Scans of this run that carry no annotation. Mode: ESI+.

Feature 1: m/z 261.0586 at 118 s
56.9655; 9%
84.9602; 10%
92.9501; 11%
131.0017; 49%
149.0121; 100%
167.0226; 28%
177.0071; 75%
187.0219; 6%
194.9618; 6%
195.0170; 31%
232.9640; 4%

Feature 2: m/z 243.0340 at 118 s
66.0427; 8%
74.9315; 65%
84.9601; 10%
85.0594; 5%
131.0014; 5%
149.0124; 7%
158.9825; 16%
176.9931; 100%
194.9442; 5%
195.0036; 75%

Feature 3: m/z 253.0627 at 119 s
84.9602; 100%
102.9706; 6%
169.0112; 57%
187.0218; 85%
205.0324; 8%

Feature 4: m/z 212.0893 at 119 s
52.0754; 3%
56.9654; 8%
66.0427; 11%
83.0303; 3%
84.9602; 49%
85.0593; 9%
89.9466; 3%
102.9706; 4%
139.0037; 3%
146.0137; 8%
164.0228; 6%
169.0110; 5%
180.1135; 6%
187.0215; 14%
189.0180; 9%
212.0895; 100%

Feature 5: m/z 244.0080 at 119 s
60.0563; 34%
66.0426; 5%
74.9314; 4%
84.9601; 6%
184.9597; 100%
198.9751; 11%
202.9941; 8%
244.0074; 10%

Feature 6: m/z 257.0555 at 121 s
84.9602; 17%
88.9531; 100%
106.9633; 10%
173.0040; 32%
189.0179; 9%
191.0146; 98%
209.0253; 18%
214.0299; 4%

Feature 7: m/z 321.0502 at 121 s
58.9611; 8%
84.9603; 4%
143.0121; 47%
161.0226; 100%
179.0331; 31%
227.0637; 12%
255.0087; 9%
273.0199; 6%
288.0513; 7%

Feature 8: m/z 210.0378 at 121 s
84.9602; 100%
102.9705; 10%
169.0111; 13%
187.0219; 43%
205.0327; 7%

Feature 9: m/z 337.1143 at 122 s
84.9602; 43%
169.0112; 41%
187.0218; 100%
205.0326; 17%
210.0376; 5%
253.0634; 7%

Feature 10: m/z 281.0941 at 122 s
66.0426; 4%
73.0474; 11%
91.0579; 10%
112.9913; 39%
131.0017; 73%
149.0121; 62%
167.0228; 15%
197.0427; 27%
215.0531; 100%
217.1224; 4%
233.0631; 16%
238.0686; 4%
265.0209; 5%
266.9988; 24%

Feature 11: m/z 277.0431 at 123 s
66.0427; 36%
116.9665; 5%
182.0008; 6%
183.0072; 25%
197.9943; 7%
211.0021; 100%
277.0431; 4%

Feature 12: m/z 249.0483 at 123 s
66.0427; 44%
84.9603; 18%
116.9662; 8%
183.0071; 100%
184.0136; 60%
187.0213; 4%

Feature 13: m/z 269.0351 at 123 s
66.0427; 7%
85.0594; 5%
89.9404; 11%
90.9482; 7%
107.9507; 5%
140.9938; 71%
156.9888; 50%
159.0044; 69%
174.9993; 23%
184.9836; 49%
202.9942; 100%

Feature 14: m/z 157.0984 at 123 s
66.0426; 9%
73.0474; 59%
91.0578; 85%
157.0983; 100%

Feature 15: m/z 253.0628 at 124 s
84.9602; 100%
102.9706; 6%
169.0112; 50%
187.0218; 79%
205.0324; 8%

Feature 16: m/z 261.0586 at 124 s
56.9655; 8%
84.9602; 9%
92.9501; 7%
131.0017; 46%
149.0122; 100%
167.0228; 26%
177.0071; 71%
187.0238; 6%
194.9630; 4%
195.0175; 31%
202.9541; 4%
250.9758; 4%

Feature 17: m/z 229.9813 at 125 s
50.0145; 5%
55.9352; 7%
66.0427; 15%
68.0567; 100%
71.9299; 10%
72.9377; 6%
84.9601; 4%
85.0594; 5%
90.9482; 8%
120.9378; 7%
138.9477; 6%
156.9888; 33%
157.1084; 9%
174.9994; 28%
184.9841; 5%
202.9940; 5%

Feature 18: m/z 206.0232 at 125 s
56.9655; 6%
66.0427; 78%
80.9453; 4%
84.9600; 6%
85.0594; 14%
116.0526; 5%
116.9663; 23%
121.9664; 9%
130.0172; 8%
139.9762; 14%
157.9868; 15%
160.0278; 7%
167.0010; 6%
175.9979; 4%
178.0383; 16%
183.0073; 100%
191.0167; 5%
196.0485; 8%

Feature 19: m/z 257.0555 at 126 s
84.9602; 16%
88.9531; 100%
106.9636; 8%
173.0042; 30%
189.0176; 12%
191.0147; 94%
209.0256; 18%

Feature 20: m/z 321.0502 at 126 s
58.9611; 8%
143.0122; 44%
161.0227; 100%
179.0333; 34%
227.0637; 12%
255.0092; 10%
273.0204; 7%
279.0459; 4%
288.0522; 9%

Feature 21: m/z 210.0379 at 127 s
66.0425; 5%
84.9602; 100%
102.9707; 13%
169.0114; 13%
187.0218; 46%
205.0329; 7%

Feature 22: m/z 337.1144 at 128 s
84.9602; 39%
169.0110; 44%
176.9949; 5%
187.0219; 100%
205.0328; 19%
210.0378; 4%
253.0636; 7%

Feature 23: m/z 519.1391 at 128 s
73.0474; 28%
91.0580; 50%
149.0454; 16%
167.0554; 75%
219.8061; 5%
219.8267; 11%
223.0639; 8%
225.0432; 12%
239.0951; 10%
250.8055; 5%
281.0511; 10%
283.0297; 21%
299.0618; 100%
299.1000; 6%
303.3247; 6%
344.9745; 32%
359.0291; 9%

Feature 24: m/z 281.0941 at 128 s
66.0427; 9%
73.0472; 21%
91.0577; 23%
112.9912; 37%
131.0016; 73%
149.0120; 67%
167.0232; 14%
172.9926; 6%
197.0424; 30%
215.0249; 4%
215.0530; 100%
225.0420; 5%
233.0626; 17%
238.0689; 5%
239.0341; 8%
265.0212; 7%
266.9988; 48%

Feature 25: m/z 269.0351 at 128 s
66.0426; 8%
72.9376; 5%
85.0595; 4%
89.9403; 9%
90.9480; 7%
107.9507; 5%
140.9939; 67%
156.9888; 44%
159.0044; 64%
174.9993; 22%
184.9836; 46%
202.9942; 100%
226.0101; 4%

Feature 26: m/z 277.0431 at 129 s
66.0427; 34%
116.9664; 5%
182.0009; 6%
183.0072; 23%
197.9942; 6%
211.0021; 100%
277.0430; 4%

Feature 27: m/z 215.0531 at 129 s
56.9655; 34%
84.9602; 19%
98.9757; 7%
100.9913; 7%
112.9912; 11%
131.0016; 42%
149.0121; 100%
158.9277; 11%
167.0227; 29%
176.9383; 10%
204.9335; 4%

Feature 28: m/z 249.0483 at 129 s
66.0427; 42%
80.9456; 5%
84.9603; 17%
116.9664; 10%
183.0070; 100%
184.0135; 66%
217.0251; 4%

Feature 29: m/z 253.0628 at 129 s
84.9602; 100%
102.9706; 7%
169.0112; 49%
187.0218; 86%
205.0323; 10%

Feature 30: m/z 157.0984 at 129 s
66.0427; 8%
73.0474; 61%
91.0579; 86%
157.0984; 100%

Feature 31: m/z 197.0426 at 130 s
66.0427; 7%
85.0594; 5%
112.9912; 33%
131.0017; 77%
149.0122; 100%
167.0228; 21%

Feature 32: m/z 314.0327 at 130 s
66.0426; 6%
68.0568; 100%
71.9297; 8%
84.9603; 9%
90.9478; 5%
136.9321; 4%
156.9888; 30%
166.9753; 4%
174.9996; 19%
184.9840; 14%
192.0016; 6%
218.0186; 6%
229.9811; 44%
230.0173; 9%
247.9914; 8%

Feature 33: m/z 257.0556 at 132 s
84.9602; 16%
88.9530; 100%
106.9634; 9%
173.0043; 24%
189.0176; 10%
191.0146; 86%
209.0252; 16%

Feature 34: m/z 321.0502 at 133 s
58.9611; 9%
143.0120; 44%
161.0226; 100%
179.0332; 37%
227.0635; 16%
255.0097; 10%
273.0186; 6%
288.0510; 8%

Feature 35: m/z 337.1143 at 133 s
84.9602; 34%
169.0112; 40%
176.9949; 4%
187.0218; 100%
205.0331; 18%
253.0629; 7%

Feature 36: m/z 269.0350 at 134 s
66.0427; 9%
72.9377; 5%
85.0595; 4%
89.9403; 12%
90.9481; 7%
107.9507; 5%
140.9937; 70%
156.9887; 49%
159.0043; 72%
174.9993; 22%
184.9835; 49%
202.9940; 100%
226.0102; 5%

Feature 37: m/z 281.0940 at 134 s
66.0427; 9%
73.0474; 16%
91.0578; 16%
112.9913; 32%
131.0017; 63%
149.0122; 60%
167.0227; 13%
197.0427; 24%
215.0532; 100%
225.0430; 6%
233.0637; 16%
238.0701; 6%
265.0213; 5%
266.9990; 30%

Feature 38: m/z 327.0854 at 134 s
66.0427; 4%
74.9314; 15%
84.9599; 4%
149.0122; 5%
158.9826; 24%
176.9931; 100%
194.9443; 5%
195.0036; 74%
223.9759; 5%
243.0344; 20%
260.9588; 8%
260.9852; 9%
261.0442; 13%
278.9704; 7%

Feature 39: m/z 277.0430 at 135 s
66.0427; 36%
116.9665; 6%
182.0009; 6%
183.0072; 24%
197.9942; 7%
211.0022; 100%
277.0428; 4%

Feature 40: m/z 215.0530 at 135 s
56.9655; 36%
84.9602; 15%
98.9757; 6%
100.9914; 8%
112.9912; 11%
131.0016; 42%
149.0121; 100%
158.9277; 9%
167.0227; 30%
176.9383; 8%

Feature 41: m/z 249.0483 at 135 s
66.0427; 43%
84.9602; 11%
116.9665; 6%
183.0070; 100%
184.0136; 70%

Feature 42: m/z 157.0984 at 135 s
66.0427; 10%
73.0474; 59%
91.0579; 85%
157.0984; 100%

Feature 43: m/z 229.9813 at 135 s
50.0145; 6%
55.9351; 7%
66.0427; 15%
68.0567; 100%
71.9298; 9%
72.9376; 6%
85.0592; 6%
90.9481; 7%
120.9374; 5%
138.9479; 7%
156.9888; 37%
157.1084; 6%
174.9992; 26%
184.9842; 4%

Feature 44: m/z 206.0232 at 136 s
56.9655; 6%
66.0427; 76%
80.9455; 4%
84.9601; 5%
85.0593; 8%
116.9661; 18%
121.9666; 11%
130.0172; 6%
139.9766; 18%
157.9863; 20%
160.0281; 4%
178.0388; 10%
183.0073; 100%
196.0489; 4%

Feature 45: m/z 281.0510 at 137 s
66.0427; 6%
73.0475; 28%
84.9601; 5%
91.0577; 22%
112.9912; 30%
131.0016; 59%
149.0119; 57%
152.9832; 6%
167.0224; 8%
197.0427; 22%
215.0195; 4%
215.0531; 100%
225.0428; 5%
233.0628; 13%
239.0335; 6%
265.0200; 13%
266.9988; 54%
281.0504; 19%

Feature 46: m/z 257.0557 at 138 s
84.9602; 22%
88.9531; 100%
106.9637; 10%
173.0041; 30%
189.0164; 11%
191.0146; 91%
209.0254; 16%
214.0318; 6%
229.0748; 11%
247.0856; 5%

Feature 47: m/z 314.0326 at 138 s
55.9350; 4%
66.0425; 6%
68.0567; 100%
71.9300; 8%
84.9602; 10%
90.9479; 5%
156.9885; 26%
166.9744; 6%
174.9989; 19%
184.9849; 13%
202.9941; 4%
218.0185; 5%
229.9809; 46%
230.0183; 9%
247.9912; 9%

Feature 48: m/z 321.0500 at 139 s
58.9613; 7%
143.0120; 53%
161.0226; 100%
179.0331; 37%
227.0634; 12%
245.0733; 5%
255.0088; 8%
273.0200; 7%
279.0445; 4%
288.0504; 7%

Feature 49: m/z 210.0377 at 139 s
66.0427; 7%
84.9602; 100%
85.0594; 5%
102.9705; 10%
169.0114; 14%
187.0220; 47%
205.0328; 6%

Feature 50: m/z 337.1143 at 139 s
66.0423; 4%
84.9601; 40%
102.9707; 5%
169.0112; 38%
176.9953; 5%
187.0218; 100%
205.0325; 16%
253.0623; 5%
303.3130; 5%

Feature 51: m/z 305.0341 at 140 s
66.0426; 55%
84.9602; 18%
136.9311; 27%
141.0159; 23%
145.0450; 7%
154.9417; 45%
159.0267; 34%
169.0112; 6%
172.9524; 53%
172.9917; 27%
183.0067; 24%
187.0212; 12%
190.9625; 15%
209.0223; 16%
220.9816; 9%
229.0966; 7%
238.9907; 83%
239.0331; 100%
256.8987; 7%
256.9970; 35%
274.9074; 17%
303.3381; 7%

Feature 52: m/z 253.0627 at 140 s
84.9602; 100%
102.9706; 9%
169.0112; 41%
187.0217; 92%
205.0323; 12%

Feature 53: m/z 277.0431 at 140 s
66.0426; 33%
116.9664; 5%
182.0008; 5%
183.0072; 25%
197.9940; 6%
211.0020; 100%
277.0428; 4%

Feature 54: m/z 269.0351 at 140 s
66.0426; 10%
72.9379; 5%
85.0594; 5%
89.9404; 13%
90.9480; 9%
107.9508; 6%
125.9611; 4%
140.9938; 84%
156.9887; 57%
159.0043; 82%
174.9992; 26%
184.9835; 49%
185.0114; 8%
202.9942; 100%
203.0224; 20%
221.0331; 9%
226.0099; 5%

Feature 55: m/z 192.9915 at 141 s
57.0704; 5%
66.0426; 100%
68.0568; 10%
80.9456; 48%
81.9532; 7%
84.9602; 16%
85.0594; 15%
98.9558; 11%
116.9664; 88%
131.9531; 26%
134.0007; 5%
134.9746; 10%
148.9882; 34%
164.9845; 75%
182.0008; 45%
183.0074; 59%

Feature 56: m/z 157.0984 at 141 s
66.0426; 10%
73.0474; 64%
91.0578; 86%
157.0983; 100%

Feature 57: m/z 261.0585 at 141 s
56.9655; 5%
84.9602; 9%
131.0017; 42%
149.0122; 100%
167.0228; 26%
177.0070; 86%
187.0224; 6%
194.9626; 12%
195.0175; 35%
250.9745; 4%

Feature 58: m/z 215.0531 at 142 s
56.9654; 34%
84.9602; 26%
98.9758; 8%
100.9914; 6%
112.9913; 10%
131.0016; 42%
149.0121; 100%
158.9279; 15%
167.0226; 32%
176.9382; 15%
194.9491; 4%
204.9332; 7%
215.0536; 4%

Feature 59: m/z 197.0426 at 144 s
56.9655; 6%
66.0427; 11%
85.0594; 4%
112.9912; 34%
116.9665; 5%
131.0016; 75%
149.0121; 100%
167.0226; 25%
172.9922; 6%
183.0074; 6%

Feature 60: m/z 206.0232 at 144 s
56.9655; 7%
66.0426; 84%
80.9456; 6%
84.9603; 4%
85.0595; 9%
98.9563; 4%
116.0533; 6%
116.9665; 19%
121.9665; 7%
130.0176; 5%
139.9779; 9%
157.9876; 9%
178.0388; 8%
181.9679; 5%
183.0072; 100%

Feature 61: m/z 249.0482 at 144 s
66.0426; 44%
84.9599; 17%
85.0592; 5%
116.9661; 11%
183.0072; 100%
184.0134; 62%
189.1919; 4%
192.9102; 6%
233.9817; 4%

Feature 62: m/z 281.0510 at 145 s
66.0427; 21%
68.0566; 4%
73.0474; 57%
84.9603; 9%
91.0579; 46%
112.9911; 28%
131.0017; 61%
131.9480; 4%
149.0122; 59%
167.0226; 12%
172.9927; 8%
197.0429; 21%
212.9983; 5%
215.0531; 74%
225.0434; 13%
229.0022; 7%
233.0628; 14%
239.0332; 17%
265.0197; 14%
266.9988; 100%
281.0508; 36%

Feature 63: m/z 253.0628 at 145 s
84.9602; 100%
102.9706; 10%
169.0112; 35%
187.0218; 93%
205.0324; 13%

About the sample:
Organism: Rivularia sp.
Instrument: Q Exactive HF
Sample: material: cyanobacterial biofilm crude extract
Data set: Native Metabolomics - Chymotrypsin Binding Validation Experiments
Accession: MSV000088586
